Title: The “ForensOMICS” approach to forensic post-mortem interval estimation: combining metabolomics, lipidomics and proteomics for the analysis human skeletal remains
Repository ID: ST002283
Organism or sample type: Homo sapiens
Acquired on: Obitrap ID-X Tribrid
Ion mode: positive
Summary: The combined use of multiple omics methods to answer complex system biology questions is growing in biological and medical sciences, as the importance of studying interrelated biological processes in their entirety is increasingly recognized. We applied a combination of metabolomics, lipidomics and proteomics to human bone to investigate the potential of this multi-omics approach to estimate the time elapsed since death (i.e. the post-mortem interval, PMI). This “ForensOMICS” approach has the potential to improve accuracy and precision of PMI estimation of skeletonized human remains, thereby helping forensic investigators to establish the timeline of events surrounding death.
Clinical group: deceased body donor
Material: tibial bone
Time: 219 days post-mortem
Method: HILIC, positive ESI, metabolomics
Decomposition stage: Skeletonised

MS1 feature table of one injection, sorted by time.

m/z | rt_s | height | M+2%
666.469 | 450 | 3.3e4 | -
173.461 | 450 | 2.1e5 | -
236.938 | 450 | 4.4e4 | -
800.559 | 450 | 3.6e4 | -
583.075 | 451 | 3.8e4 | -
828.515 | 451 | 3.5e4 | -
651.455 | 451 | 3.2e4 | -
198.123 | 452 | 3.9e4 | -
272.123 | 452 | 3.7e4 | -
776.485 | 452 | 3.6e4 | -
864.037 | 452 | 3.5e4 | -
713.313 | 453 | 1.2e5 | -
582.370 | 453 | 3.6e4 | -
740.037 | 453 | 3.4e4 | -
173.462 | 455 | 1.2e5 | -
164.128 | 455 | 5.6e4 | -
422.384 | 455 | 4.4e4 | -
592.389 | 455 | 3.2e4 | -
115.086 | 455 | 3.1e4 | -
157.108 | 456 | 6.1e4 | -
754.474 | 456 | 3.8e4 | -
965.716 | 456 | 3.4e4 | -
636.444 | 456 | 3.6e4 | -
185.128 | 458 | 2.1e5 | -
152.056 | 458 | 1.3e5 | -
612.425 | 458 | 4.8e4 | -
130.162 | 458 | 3.2e4 | -
313.150 | 458 | 5.9e4 | -
524.374 | 458 | 4.6e4 | -
430.264 | 458 | 4.6e4 | -
226.951 | 458 | 4.3e4 | -
170.125 | 458 | 4.3e4 | -
394.352 | 458 | 4.2e4 | -
514.389 | 458 | 3.6e4 | -
379.249 | 458 | 3.2e4 | -
610.389 | 458 | 3.1e4 | -
607.457 | 459 | 4.9e4 | -
281.904 | 460 | 3.8e4 | -
210.123 | 460 | 6.7e4 | -
157.097 | 460 | 3.2e4 | -
572.232 | 461 | 5.2e4 | -
622.395 | 462 | 3.5e4 | -
709.514 | 462 | 3.3e4 | -
173.462 | 463 | 9.3e4 | -
464.633 | 464 | 3.9e4 | -
218.113 | 468 | 4.4e4 | -
290.002 | 468 | 3.4e4 | -
437.235 | 468 | 3.4e4 | -
481.261 | 468 | 3.1e4 | -
127.072 | 469 | 6.7e4 | -
343.005 | 469 | 5.5e4 | -
715.063 | 470 | 5.5e4 | -
345.002 | 470 | 3.9e4 | -
180.149 | 470 | 3.5e4 | -
713.066 | 471 | 8.1e4 | -
340.047 | 471 | 7.8e4 | -
285.046 | 471 | 6.3e4 | -
287.043 | 471 | 4.5e4 | -
446.053 | 471 | 4.0e4 | -
709.071 | 471 | 4.0e4 | -
444.056 | 471 | 3.9e4 | -
717.060 | 471 | 3.8e4 | -
336.053 | 471 | 3.7e4 | -
651.454 | 471 | 3.7e4 | -
501.053 | 471 | 3.4e4 | -
342.044 | 471 | 3.2e4 | -
338.050 | 471 | 6.8e4 | -
173.462 | 471 | 6.6e4 | -
283.049 | 471 | 5.4e4 | -
349.183 | 471 | 4.4e4 | -
718.023 | 471 | 3.6e4 | -
393.051 | 471 | 3.5e4 | -
144.102 | 471 | 3.4e4 | -
341.008 | 471 | 3.4e4 | -
174.956 | 471 | 3.2e4 | -
711.069 | 472 | 7.9e4 | -
523.669 | 472 | 4.4e4 | -
540.446 | 472 | 3.6e4 | -
136.050 | 473 | 3.2e4 | -
189.087 | 475 | 3.4e4 | -
150.112 | 475 | 1.8e5 | -
708.510 | 475 | 5.8e4 | -
186.112 | 475 | 3.8e4 | -
597.046 | 475 | 3.5e4 | -
138.973 | 476 | 3.6e4 | -
298.186 | 476 | 3.6e4 | -
159.124 | 477 | 9.6e4 | -
157.108 | 478 | 4.2e4 | -
824.036 | 478 | 3.6e4 | -
112.895 | 478 | 9.2e4 | -
264.844 | 478 | 6.8e4 | -
114.893 | 479 | 3.7e4 | -
132.102 | 479 | 2.2e5 | -
120.080 | 479 | 1.0e5 | -
581.892 | 479 | 6.6e4 | -
666.393 | 479 | 5.2e4 | -
266.841 | 479 | 4.2e4 | -
342.860 | 479 | 3.7e4 | -
515.853 | 479 | 3.4e4 | -
537.745 | 479 | 3.4e4 | -
586.291 | 479 | 3.2e4 | -
166.086 | 480 | 2.0e5 | -
758.499 | 480 | 4.4e4 | -
724.938 | 480 | 5.6e4 | -
514.740 | 480 | 4.2e4 | -
969.647 | 480 | 3.5e4 | -
306.891 | 480 | 3.3e4 | -
636.383 | 481 | 6.0e4 | -
702.924 | 481 | 5.4e4 | -
680.911 | 481 | 5.0e4 | -
812.487 | 481 | 4.7e4 | -
688.406 | 481 | 3.8e4 | -
644.380 | 481 | 3.6e4 | -
567.877 | 481 | 3.5e4 | -
241.997 | 481 | 3.5e4 | -
835.002 | 481 | 3.4e4 | -
743.982 | 481 | 3.1e4 | -
354.816 | 482 | 4.8e4 | -
453.209 | 482 | 1.9e5 | -
365.157 | 482 | 1.7e5 | -
541.261 | 482 | 1.1e5 | -
233.078 | 482 | 9.0e4 | -
190.912 | 482 | 8.7e4 | -
585.287 | 482 | 8.6e4 | -
669.945 | 482 | 8.1e4 | -
658.397 | 482 | 7.0e4 | -
768.462 | 482 | 6.6e4 | -
713.971 | 482 | 5.4e4 | -
611.903 | 482 | 5.2e4 | -
397.813 | 482 | 4.8e4 | -
401.791 | 482 | 4.3e4 | -
754.444 | 482 | 4.2e4 | -
732.432 | 482 | 4.1e4 | -
925.620 | 482 | 3.7e4 | -
589.889 | 482 | 3.7e4 | -
600.355 | 482 | 3.5e4 | -
232.810 | 482 | 3.4e4 | -
774.400 | 482 | 3.3e4 | -
796.412 | 482 | 3.3e4 | -
442.796 | 483 | 1.5e5 | -
321.130 | 483 | 1.2e5 | -
510.782 | 483 | 1.0e5 | -
694.679 | 483 | 1.0e5 | -
277.104 | 483 | 9.9e4 | -
702.422 | 483 | 9.1e4 | -
188.070 | 483 | 8.7e4 | -
625.919 | 483 | 8.1e4 | -
614.370 | 483 | 7.9e4 | -
691.958 | 483 | 7.5e4 | -
735.984 | 483 | 7.3e4 | -
647.932 | 483 | 7.2e4 | -
594.743 | 483 | 6.5e4 | -
746.449 | 483 | 6.3e4 | -
603.906 | 483 | 6.1e4 | -
626.691 | 483 | 6.1e4 | -
629.313 | 483 | 5.9e4 | -
124.922 | 483 | 5.6e4 | -
757.997 | 483 | 5.4e4 | -
205.097 | 483 | 5.2e4 | -
790.474 | 483 | 5.2e4 | -
762.666 | 483 | 5.0e4 | -
677.942 | 483 | 4.7e4 | -
559.879 | 483 | 4.7e4 | -
710.922 | 483 | 4.4e4 | -
673.339 | 483 | 4.4e4 | -
930.587 | 483 | 4.1e4 | -
633.916 | 483 | 4.0e4 | -
680.703 | 483 | 4.0e4 | -
712.651 | 483 | 3.8e4 | -
846.626 | 483 | 3.8e4 | -
699.955 | 483 | 3.8e4 | -
512.781 | 483 | 3.7e4 | -
622.366 | 483 | 3.7e4 | -
684.650 | 483 | 3.7e4 | -
158.117 | 483 | 3.6e4 | -
498.239 | 483 | 3.6e4 | -
178.086 | 483 | 3.5e4 | -
812.990 | 483 | 3.4e4 | -
360.832 | 483 | 3.4e4 | -
878.574 | 483 | 3.2e4 | -
410.187 | 483 | 3.2e4 | -
881.594 | 483 | 3.1e4 | -
526.756 | 483 | 1.8e5 | -
458.770 | 483 | 1.6e5 | -
544.729 | 483 | 1.1e5 | -
358.834 | 483 | 1.1e5 | -
208.884 | 483 | 9.6e4 | -
528.755 | 483 | 8.8e4 | -
610.717 | 483 | 8.7e4 | -
778.640 | 483 | 7.4e4 | -
276.871 | 483 | 6.6e4 | -
678.705 | 483 | 5.8e4 | -
280.818 | 483 | 5.8e4 | -
862.600 | 483 | 5.6e4 | -
794.613 | 483 | 5.1e4 | -
946.561 | 483 | 5.0e4 | -
444.794 | 483 | 5.0e4 | -
612.716 | 483 | 4.8e4 | -
696.677 | 483 | 4.8e4 | -
864.599 | 483 | 4.8e4 | -
